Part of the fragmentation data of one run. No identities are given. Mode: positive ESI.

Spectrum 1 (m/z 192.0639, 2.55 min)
STRONG: 146.0591
MEDIUM: 192.0636
WEAK: 147.0628, 149.9520, 151.0524, 128.0542, 167.9764, 150.0968, 146.9798, 174.0496

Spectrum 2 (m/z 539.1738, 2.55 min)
STRONG: 539.1722
WEAK: 419.2255, 206.0782, 142.9350, 461.2397, 287.0124, 351.0795, 239.0845, 162.1344, 254.9185, 290.9678, 124.9960, 409.8734, 537.1721, 169.1179, 289.9978, 392.8742, 129.1021, 127.0732, 265.0992, 342.8541, 347.1789, 349.1852, 449.2039, 309.1355, 501.0813, 504.0899, 457.0609, 439.2439

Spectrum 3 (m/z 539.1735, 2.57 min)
STRONG: 539.1732
WEAK: 439.2377, 419.2227, 537.2003, 523.2332, 437.2325, 364.1315, 189.8099, 316.0745, 89.0571, 239.0859, 313.9009, 379.1505, 129.0507, 499.7422, 140.0677, 191.0977, 367.1948, 375.1924, 336.1606, 400.1420, 400.8792, 435.3510, 131.0095, 132.1033, 248.9912, 429.0154

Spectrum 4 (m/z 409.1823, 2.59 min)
STRONG: 407.1865
MEDIUM: 409.1839
WEAK: 363.1608

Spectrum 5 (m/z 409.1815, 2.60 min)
STRONG: 407.1871
MEDIUM: 409.1836
WEAK: 349.1818

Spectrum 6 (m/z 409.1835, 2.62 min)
STRONG: 407.1873
WEAK: 349.1818, 409.1876, 350.1847

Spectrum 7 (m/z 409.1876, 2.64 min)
STRONG: 407.1876
WEAK: 349.1815, 409.1916

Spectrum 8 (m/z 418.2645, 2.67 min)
STRONG: 103.0372, 399.1851, 353.1799
MEDIUM: 416.2099, 363.1613, 147.0641, 235.1177, 191.0870, 400.1884
WEAK: 133.0852, 87.0426, 104.0415, 323.1660, 279.1426, 89.0582, 418.2657, 401.1937, 175.0954, 103.0757, 251.1479, 297.1462, 119.0665, 327.2061, 354.1824, 295.1672, 131.0678, 177.1133, 147.0990, 121.0811, 192.0938, 236.1214, 305.1564, 341.1791, 207.1224, 385.2212, 105.0422

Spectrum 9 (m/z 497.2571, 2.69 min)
STRONG: 497.2570
MEDIUM: 495.2484
WEAK: 479.2507, 479.2202, 253.0938, 399.2031, 237.1417, 251.0827, 398.9975, 495.2180, 362.0849, 410.1783, 480.2473, 453.1860, 145.0193, 169.0735, 221.1524, 160.0754, 210.1439, 454.1723, 164.0684, 233.9696, 305.1461, 349.1817, 303.1064, 233.0654, 389.0139, 121.0912, 293.1089, 410.7869, 494.1570, 324.0390, 277.0800

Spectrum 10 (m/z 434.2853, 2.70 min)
STRONG: 415.2529
MEDIUM: 133.0844, 432.2798, 89.0582, 416.2561, 177.1105
WEAK: 221.1359, 417.2596, 371.2263, 327.1992, 434.2841, 265.1626, 134.0880

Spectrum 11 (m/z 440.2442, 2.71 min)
STRONG: 438.2382, 437.2350
WEAK: 440.2432

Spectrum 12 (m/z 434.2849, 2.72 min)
STRONG: 415.2526
MEDIUM: 133.0843, 432.2789, 89.0582, 416.2560, 177.1104
WEAK: 221.1366, 417.2581, 371.2268, 327.1994, 134.0874, 265.1633

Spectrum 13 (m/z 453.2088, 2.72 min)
STRONG: 451.2141
MEDIUM: 453.2098
WEAK: 393.2082, 394.2115

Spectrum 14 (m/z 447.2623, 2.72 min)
STRONG: 429.2319, 103.0371
MEDIUM: 133.0842, 430.2365, 89.0586, 177.1098
WEAK: 447.2610, 147.0634, 191.0894, 87.0424, 393.2062, 411.2210, 235.1170, 221.1365, 383.2276, 207.1202, 371.2247, 175.0950, 431.2374, 279.1429, 251.1463, 163.0927, 131.0679, 178.1154, 385.2059, 323.1693, 341.1816, 193.0936, 134.0894, 236.1182

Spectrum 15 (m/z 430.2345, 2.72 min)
STRONG: 415.2530
MEDIUM: 133.0844, 89.0582, 177.1102
WEAK: 416.2557, 103.0371, 221.1361, 371.2240, 327.2002, 265.1636, 87.0426

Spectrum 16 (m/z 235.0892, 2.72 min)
STRONG: 235.0872
MEDIUM: 138.0349, 168.0556, 205.0903, 161.0630, 145.0157, 148.0562, 205.0161, 163.0291, 183.0751, 146.0406, 147.0357, 160.0436, 156.0420
WEAK: 147.0086, 89.0581, 107.0815, 174.0723, 139.0460, 155.0494, 181.0614, 219.0256, 204.0764, 160.9864, 212.0708, 119.0837, 214.9320, 178.9984, 205.0459, 233.0651, 124.0144, 223.0255, 182.0519, 207.8407, 131.0665, 209.7640

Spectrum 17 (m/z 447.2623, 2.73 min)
STRONG: 429.2316
MEDIUM: 103.0371, 133.0844, 430.2360, 89.0580
WEAK: 177.1098, 447.2633, 235.1146, 393.2093, 191.0889, 87.0425, 147.0637, 383.2265, 175.0935, 131.0676, 431.2398, 221.1358, 411.2202, 163.0937, 207.1212, 341.1786, 385.2037, 279.1413

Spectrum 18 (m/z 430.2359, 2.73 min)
STRONG: 415.2527
MEDIUM: 133.0841, 89.0582, 177.1106
WEAK: 103.0371, 416.2567, 221.1365, 87.0428, 371.2263, 134.0871, 131.0683, 430.2361, 327.1987, 175.0952, 191.0889, 147.0641, 235.1172

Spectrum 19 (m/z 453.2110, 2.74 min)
STRONG: 451.2136
WEAK: 393.2080, 453.2149, 394.2119

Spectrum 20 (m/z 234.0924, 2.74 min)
STRONG: 234.0921
MEDIUM: 205.0897, 183.0762
WEAK: 126.0424, 146.0366, 139.0495, 161.0626, 175.0736, 204.0704, 148.0539, 189.0397, 145.0128, 224.0370, 147.0382, 206.0913, 115.0035, 160.0676, 203.0556, 179.0021, 133.0069, 115.9438, 158.8171, 190.0608, 205.0195, 212.0790, 163.0271, 215.9245, 118.9974, 209.0420, 95.0241, 160.9758, 177.0449, 96.0874, 195.0515, 159.9761, 182.0795

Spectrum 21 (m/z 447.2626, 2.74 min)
STRONG: 429.2320
MEDIUM: 103.0374, 133.0843, 430.2358, 89.0580
WEAK: 177.1105, 447.2616, 393.2078, 87.0422, 191.0897, 235.1149, 147.0633, 431.2356, 221.1380, 383.2259, 131.0694, 175.0943, 279.1417, 411.2221, 323.1687, 385.2046, 207.1200, 163.0938, 341.1804

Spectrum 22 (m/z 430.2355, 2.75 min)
STRONG: 415.2526, 133.0844, 89.0580
MEDIUM: 103.0377, 177.1101
WEAK: 416.2557, 87.0425, 147.0644, 235.1161, 221.1365, 131.0689, 191.0902, 430.2367, 265.1660, 283.1717, 134.0883, 327.2018, 207.1208, 383.2273, 178.1142, 175.0955, 371.2241, 163.0956

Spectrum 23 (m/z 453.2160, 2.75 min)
STRONG: 451.2136
WEAK: 393.2076, 453.2156

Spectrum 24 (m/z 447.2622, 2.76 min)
STRONG: 429.2312
MEDIUM: 103.0372, 133.0840, 430.2351, 89.0581, 177.1106
WEAK: 393.2087, 447.2610, 147.0636, 191.0902, 87.0427, 235.1161, 175.0952, 221.1364, 383.2263, 131.0681, 431.2409, 279.1416, 385.2062, 163.0938, 411.2251, 134.0872, 265.1640, 323.1664, 178.1144, 327.2006

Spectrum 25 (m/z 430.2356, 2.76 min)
STRONG: 133.0842, 415.2523, 89.0579, 103.0372
MEDIUM: 177.1095, 87.0429, 235.1162
WEAK: 430.2307, 147.0625, 221.1366, 416.2535, 383.2234, 191.0886, 175.0936, 131.0678, 207.1216, 163.0982, 265.1627, 134.0893, 178.1115, 327.1989, 90.0622, 371.2282, 251.1441, 283.1741, 119.0693, 104.0405, 367.1959, 176.0945, 279.1471, 192.1022

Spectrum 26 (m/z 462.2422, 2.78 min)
STRONG: 103.0370, 460.2387, 407.1880, 443.2119, 89.0579
MEDIUM: 133.0839, 397.2043, 235.1152, 177.1100, 191.0896, 459.2786, 147.0644, 87.0422
WEAK: 444.2145, 349.1808, 221.1384, 103.0742, 279.1408, 323.1658, 163.0970, 236.1200, 131.0679, 398.2058, 134.0859, 408.1906, 121.0859, 119.0681, 104.0420, 207.1216, 339.1988, 415.2158, 341.1805, 175.0926, 462.2433, 445.2300, 147.0966

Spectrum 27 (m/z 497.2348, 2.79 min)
STRONG: 495.2399, 497.2351
WEAK: 451.2218

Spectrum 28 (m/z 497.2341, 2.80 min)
STRONG: 495.2409, 497.2357
WEAK: 437.2334

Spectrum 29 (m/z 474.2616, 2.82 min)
STRONG: 459.2792
MEDIUM: 133.0842, 89.0581, 177.1104
WEAK: 460.2831, 103.0369, 221.1360, 87.0424, 265.1630, 415.2531, 371.2282, 131.0685, 309.1902

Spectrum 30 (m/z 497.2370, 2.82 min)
STRONG: 495.2407
WEAK: 437.2350, 497.2403, 438.2394

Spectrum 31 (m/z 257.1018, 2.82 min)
STRONG: 257.1027, 183.0752
MEDIUM: 147.0367, 227.1028, 161.0615, 160.0433, 182.0604, 235.0908, 152.0576, 207.0530, 205.0942
WEAK: 204.0714, 145.0174, 233.0732, 174.0766, 234.1463, 251.0748, 218.1127, 148.0354, 178.9929, 190.0305, 205.0182, 247.0244, 156.9869, 187.0391, 138.0258, 147.1409, 107.0661, 225.0636, 91.0666, 159.0761, 196.0816, 168.0495, 107.0160, 224.0183, 155.0452

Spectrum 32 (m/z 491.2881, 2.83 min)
STRONG: 473.2581
MEDIUM: 103.0371, 133.0842, 474.2637, 89.0584, 491.2871
WEAK: 437.2343, 177.1107, 191.0891, 87.0427, 147.0636, 221.1366, 235.1158, 475.2643, 455.2479, 279.1425, 131.0685, 427.2507, 175.0950, 265.1625, 429.2340, 323.1688

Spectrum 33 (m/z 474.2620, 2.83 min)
STRONG: 459.2791
MEDIUM: 133.0842, 89.0584, 177.1101, 103.0372
WEAK: 460.2818, 221.1375, 87.0427, 474.2612, 147.0630, 191.0898, 131.0688, 235.1154, 265.1621, 415.2517, 175.0942, 309.1872, 134.0884, 371.2271

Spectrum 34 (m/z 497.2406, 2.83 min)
STRONG: 495.2401
WEAK: 437.2343, 497.2408, 438.2389

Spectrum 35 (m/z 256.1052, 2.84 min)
STRONG: 256.1055
MEDIUM: 183.0767, 161.0637
WEAK: 146.0408, 205.0881, 227.1040, 163.0218, 205.0157, 182.0595, 152.0589, 139.0447, 225.0870, 159.0484, 138.0405, 215.1399, 174.0671, 162.0695, 178.9959, 189.0387, 155.0396, 203.0720, 168.0495, 132.0392, 235.0916, 212.0805, 226.0870, 177.1073, 191.0882, 239.1480, 218.1039, 160.9831, 225.0605, 251.0819, 124.9929, 176.9612, 196.0851

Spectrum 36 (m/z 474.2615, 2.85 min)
STRONG: 459.2793, 133.0840, 89.0578
MEDIUM: 103.0374, 177.1110
WEAK: 460.2807, 221.1363, 131.0677, 191.0890, 87.0428, 235.1155, 474.2610, 147.0650, 265.1636, 279.1396, 371.2258, 175.0953, 309.1874, 134.0869, 207.1245, 90.0612, 323.1691, 415.2535, 427.2520, 327.1949, 222.1385, 455.2509

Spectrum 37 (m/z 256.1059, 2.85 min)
STRONG: 256.1051
MEDIUM: 183.0766, 196.0871, 126.0418, 155.0467, 207.0532, 174.0709, 205.0873
WEAK: 161.0648, 204.0783, 147.0361, 159.0454, 215.0702, 179.0481, 139.0498, 82.0163, 177.1303, 159.0768, 146.0396, 227.1018, 87.0402, 117.0372, 168.0534, 179.0233, 190.0653, 148.0591, 133.0148, 172.9870, 251.0720, 152.0598, 115.9531, 203.0681, 180.0007, 177.0441, 181.0316, 227.2082

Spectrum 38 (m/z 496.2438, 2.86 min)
STRONG: 496.2438
MEDIUM: 437.2344
WEAK: 438.2373, 493.2897

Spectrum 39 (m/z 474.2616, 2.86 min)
STRONG: 133.0845, 459.2797, 89.0579, 103.0373
MEDIUM: 177.1111, 147.0637, 460.2771, 474.2646, 221.1356, 175.0934, 191.0914
WEAK: 131.0673, 235.1145, 134.0875, 323.1711, 87.0421, 415.2518, 265.1648, 427.2602, 207.1185, 163.0935, 455.2382, 107.0705, 178.1257, 456.2045, 219.1198, 371.2271, 90.0625, 239.1469, 239.0914, 121.0475, 327.1654, 328.2007, 429.2312, 283.1797, 367.1931

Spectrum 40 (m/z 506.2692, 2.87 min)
STRONG: 133.0840, 89.0582, 103.0373, 504.2649, 503.3065
MEDIUM: 177.1102, 451.2143, 487.2360, 504.3022, 147.0639, 191.0892
WEAK: 221.1371, 87.0425, 235.1143, 393.2107, 441.2332, 134.0878, 131.0687, 265.1636, 452.2178, 178.1140, 279.1436, 175.0929, 459.2712, 488.2412, 90.0604, 103.0737, 415.2519, 104.0395, 239.1458, 327.1991, 309.1895, 367.1925, 119.0684, 266.1657, 163.0963

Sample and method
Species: Homo sapiens
Instrument: maXis
Study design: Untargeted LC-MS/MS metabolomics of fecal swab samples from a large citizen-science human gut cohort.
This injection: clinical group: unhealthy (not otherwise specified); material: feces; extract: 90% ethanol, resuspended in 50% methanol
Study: AmericanGut3K dataset
